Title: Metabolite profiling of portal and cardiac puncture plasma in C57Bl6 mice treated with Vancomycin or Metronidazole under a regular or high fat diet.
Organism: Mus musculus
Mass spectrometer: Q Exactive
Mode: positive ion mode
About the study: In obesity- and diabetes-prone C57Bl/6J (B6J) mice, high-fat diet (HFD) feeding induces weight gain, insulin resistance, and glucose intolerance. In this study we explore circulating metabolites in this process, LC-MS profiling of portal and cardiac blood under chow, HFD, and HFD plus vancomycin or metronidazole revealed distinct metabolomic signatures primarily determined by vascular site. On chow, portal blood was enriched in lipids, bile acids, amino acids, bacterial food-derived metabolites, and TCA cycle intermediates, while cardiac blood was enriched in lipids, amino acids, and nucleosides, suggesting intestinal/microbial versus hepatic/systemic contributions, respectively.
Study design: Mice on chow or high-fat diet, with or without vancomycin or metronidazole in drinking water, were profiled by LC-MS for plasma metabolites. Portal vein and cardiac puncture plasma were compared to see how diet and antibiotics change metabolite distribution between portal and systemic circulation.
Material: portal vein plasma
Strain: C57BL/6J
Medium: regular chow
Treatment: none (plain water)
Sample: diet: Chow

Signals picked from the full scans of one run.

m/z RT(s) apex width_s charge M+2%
81.393 407 3.0e5 3 - -
782.053 407 2.0e5 2 - -
81.391 407 1.7e5 3 - -
398.324 408 7.3e5 3 1 -
754.530 408 3.3e5 9 1 -
413.799 408 2.6e5 3 - -
716.553 408 2.6e5 3 1 -
134.026 408 2.4e5 2 - -
718.533 408 1.9e5 2 - -
720.547 408 1.1e6 3 1 11
81.617 408 9.9e5 1 - -
564.355 408 5.4e5 3 1 -
774.557 408 4.5e5 3 1 -
81.728 408 4.1e5 3 - -
81.727 408 2.6e5 2 - -
748.609 408 2.5e5 4 1 -
158.091 408 2.8e6 3 1 -
768.543 408 1.9e5 5 - -
414.300 408 1.7e5 2 - -
276.099 409 6.5e5 3 1 -
81.615 409 5.9e5 1 - -
88.075 409 3.6e5 3 - -
706.532 409 1.5e6 3 1 11
720.583 409 1.4e6 4 1 -
648.375 409 9.3e5 4 1 9
260.104 409 7.2e5 3 1 -
128.130 409 5.7e5 1 - -
769.045 409 1.7e5 3 - -
275.115 409 5.8e5 3 1 -
301.283 409 4.6e5 3 1 -
427.300 409 1.9e5 11 - -
102.127 410 1.0e6 4 - -
347.140 410 5.5e5 3 1 -
371.324 410 3.4e5 3 1 -
396.308 410 2.6e5 4 - -
213.062 410 6.3e5 3 1 -
176.070 410 3.3e5 3 - -
393.306 410 2.6e5 3 - -
653.330 410 1.8e5 4 - -
386.324 410 1.7e5 2 - -
252.180 410 1.6e5 3 - -
722.590 410 1.6e5 3 - -
173.129 410 1.9e6 1 - -
121.083 410 1.1e6 1 - -
191.080 410 1.0e6 3 1 -
193.096 410 8.7e5 3 - -
101.070 410 6.3e5 4 - -
272.206 410 4.0e5 3 - -
174.148 410 2.2e5 2 - -
144.981 411 1.0e6 4 1 64
369.122 411 2.4e5 3 1 -
221.091 411 5.5e5 3 1 -
167.083 411 3.1e5 3 - -
118.064 411 2.8e5 9 - -
187.021 411 1.8e5 13 - -
250.178 411 1.7e5 3 1 -
175.139 411 2.7e6 1 - -
149.059 411 6.7e5 3 - -
131.048 411 4.5e5 3 1 -
190.085 411 2.8e5 3 - -
776.571 411 2.3e5 4 - -
114.066 411 2.1e5 11 - -
210.049 412 2.1e6 3 1 -
188.067 412 2.8e5 2 - -
397.108 412 2.2e5 3 1 -
103.054 412 2.0e5 3 - -
127.124 412 9.5e5 3 - -
80.024 412 2.3e5 36 1 -
157.109 412 2.0e5 3 - -
172.123 412 1.7e5 3 - -
218.099 412 1.2e6 3 1 -
171.184 412 4.7e5 36 - -
405.158 412 1.8e5 3 - -
372.308 413 9.5e5 3 1 3
101.070 413 7.4e5 2 - -
370.292 413 7.0e5 3 1 -
130.158 413 4.8e5 5 1 -
88.112 413 4.6e5 4 1 -
116.143 413 1.7e5 4 - -
140.999 413 2.5e5 28 - -
151.096 413 3.2e5 12 - -
83.060 414 3.0e5 7 1 -
171.148 414 2.8e6 1 - -
128.081 414 5.2e5 1 - -
102.127 415 1.4e6 4 - -
130.097 415 7.3e5 4 1 -
124.086 415 3.3e5 9 1 -
83.060 415 3.2e5 4 - -
102.127 415 1.6e6 11 - -
101.070 415 9.1e5 3 1 -
128.081 415 8.6e5 1 1 -
139.122 415 2.3e5 11 - -
146.164 415 2.1e5 7 1 -
100.111 415 2.0e5 10 - -
173.077 416 4.1e5 5 - -
286.221 416 3.7e5 3 1 -
130.086 416 2.6e5 4 - -
124.086 416 3.8e5 2 1 -
368.276 416 2.3e5 3 - -
72.080 417 8.6e5 1 - -
